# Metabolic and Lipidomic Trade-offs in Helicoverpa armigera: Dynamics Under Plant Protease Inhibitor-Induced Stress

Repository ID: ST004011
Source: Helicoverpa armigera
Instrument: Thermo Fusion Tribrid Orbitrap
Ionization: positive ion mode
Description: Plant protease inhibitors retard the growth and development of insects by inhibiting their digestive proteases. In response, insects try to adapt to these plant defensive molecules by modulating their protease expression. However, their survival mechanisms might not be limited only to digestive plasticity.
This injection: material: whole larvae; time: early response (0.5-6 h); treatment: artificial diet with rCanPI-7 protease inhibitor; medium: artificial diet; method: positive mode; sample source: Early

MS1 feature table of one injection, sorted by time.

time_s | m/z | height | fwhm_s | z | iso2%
586 | 659.513 | 1.0e5 | 9 | - | -
586 | 825.583 | 9.4e4 | 15 | - | -
586 | 543.403 | 7.9e4 | 7 | - | -
588 | 826.537 | 1.0e6 | 9 | 1 | -
588 | 712.532 | 9.7e5 | 16 | - | -
588 | 453.334 | 9.0e5 | 13 | - | -
588 | 716.524 | 7.8e5 | 22 | 1 | -
588 | 677.533 | 6.2e5 | 9 | 1 | -
588 | 850.458 | 4.3e5 | 9 | - | -
588 | 427.378 | 4.2e5 | 11 | 1 | -
588 | 619.505 | 4.1e5 | 13 | 1 | -
588 | 566.478 | 3.9e5 | 43 | 1 | -
588 | 699.545 | 3.8e5 | 18 | 1 | -
588 | 469.329 | 3.5e5 | 20 | 1 | -
588 | 619.491 | 3.3e5 | 20 | - | -
588 | 613.423 | 3.1e5 | 11 | 1 | -
588 | 540.462 | 3.0e5 | 33 | - | -
588 | 620.526 | 2.5e5 | 17 | - | -
588 | 772.550 | 2.5e5 | 13 | - | -
588 | 700.519 | 2.0e5 | 13 | - | -
588 | 366.373 | 1.9e5 | 15 | - | -
588 | 606.509 | 1.0e5 | 20 | - | -
590 | 447.347 | 8.9e5 | 22 | 1 | -
590 | 277.216 | 5.5e5 | 59 | 1 | -
590 | 475.378 | 3.5e5 | 15 | - | -
590 | 672.578 | 3.0e5 | 11 | - | -
592 | 557.456 | 2.6e5 | 11 | - | -
592 | 655.478 | 2.2e5 | 15 | - | -
592 | 296.230 | 2.0e5 | 19 | - | -
592 | 538.447 | 1.7e5 | 22 | - | -
592 | 444.405 | 1.7e5 | 15 | - | -
592 | 656.483 | 1.6e5 | 9 | - | -
592 | 447.117 | 1.4e5 | 280 | - | -
594 | 818.511 | 1.1e6 | 11 | 1 | -
594 | 835.533 | 1.1e6 | 13 | 1 | 13
594 | 857.516 | 6.0e5 | 15 | - | -
594 | 1182.277 | 4.2e5 | 7 | 2 | -
594 | 202.078 | 4.1e5 | 7 | - | -
594 | 774.130 | 3.5e5 | 9 | - | -
594 | 597.488 | 3.1e5 | 15 | 1 | -
594 | 661.514 | 3.0e5 | 15 | - | -
594 | 598.504 | 2.8e5 | 15 | - | -
594 | 938.511 | 2.8e5 | 17 | 1 | -
594 | 645.497 | 2.4e5 | 17 | - | -
594 | 787.604 | 2.2e5 | 11 | - | -
594 | 489.314 | 1.9e5 | 24 | - | -
594 | 496.509 | 1.8e5 | 21 | - | -
594 | 764.560 | 1.7e5 | 11 | - | -
594 | 533.341 | 1.6e5 | 30 | - | -
594 | 796.550 | 1.5e5 | 15 | - | -
594 | 734.535 | 1.5e5 | 9 | - | -
594 | 445.288 | 1.3e5 | 32 | - | -
594 | 525.451 | 1.2e5 | 18 | - | -
594 | 429.089 | 1.1e5 | 26 | - | -
596 | 780.610 | 9.6e5 | 11 | - | -
596 | 791.545 | 8.3e5 | 9 | 2 | -
596 | 639.531 | 7.8e5 | 13 | - | -
596 | 750.534 | 7.1e5 | 9 | - | -
596 | 1181.821 | 4.9e5 | 9 | 1 | -
596 | 780.622 | 4.4e5 | 13 | 1 | -
596 | 1192.310 | 3.7e5 | 9 | 2 | -
596 | 760.549 | 3.5e5 | 9 | - | -
596 | 750.030 | 3.4e5 | 9 | - | -
596 | 1182.323 | 3.3e5 | 11 | 2 | -
596 | 780.633 | 3.1e5 | 11 | - | -
596 | 860.496 | 3.0e5 | 15 | - | -
596 | 596.515 | 2.3e5 | 13 | - | -
596 | 673.581 | 1.2e5 | 13 | - | -
596 | 313.274 | 8.1e4 | 37 | - | -
596 | 554.478 | 7.1e4 | 13 | - | -
597 | 700.492 | 8.3e5 | 17 | 1 | -
597 | 824.593 | 7.1e5 | 13 | 1 | 20
597 | 678.506 | 2.8e5 | 9 | 1 | -
597 | 431.386 | 2.6e5 | 19 | - | -
597 | 393.409 | 1.5e5 | 19 | - | -
599 | 614.537 | 3.2e5 | 30 | 1 | -
599 | 512.527 | 2.5e5 | 13 | - | -
599 | 512.482 | 2.1e5 | 21 | - | -
599 | 798.563 | 1.8e5 | 25 | - | -
599 | 467.302 | 1.3e5 | 28 | - | -
599 | 672.541 | 1.1e5 | 10 | - | -
599 | 482.405 | 1.0e5 | 26 | - | -
599 | 541.466 | 8.8e4 | 11 | - | -
601 | 407.291 | 9.5e5 | 17 | 1 | -
601 | 776.582 | 8.7e5 | 17 | 1 | -
601 | 538.520 | 7.8e5 | 24 | 1 | -
601 | 675.509 | 7.3e5 | 13 | 1 | -
601 | 426.431 | 6.0e5 | 17 | 1 | -
601 | 531.408 | 5.3e5 | 15 | 1 | -
601 | 608.466 | 1.7e5 | 13 | 1 | -
601 | 722.474 | 7.1e4 | 9 | - | -
603 | 591.499 | 4.0e5 | 19 | - | -
603 | 530.421 | 2.6e5 | 25 | 1 | 69
603 | 516.426 | 2.3e5 | 13 | 1 | -
603 | 511.377 | 1.4e5 | 19 | - | -
603 | 567.482 | 1.3e5 | 19 | - | -
603 | 662.476 | 1.3e5 | 11 | - | -
603 | 565.483 | 1.1e5 | 21 | - | -
603 | 526.432 | 1.0e5 | 19 | - | -
603 | 1006.499 | 1.0e5 | 11 | 1 | -
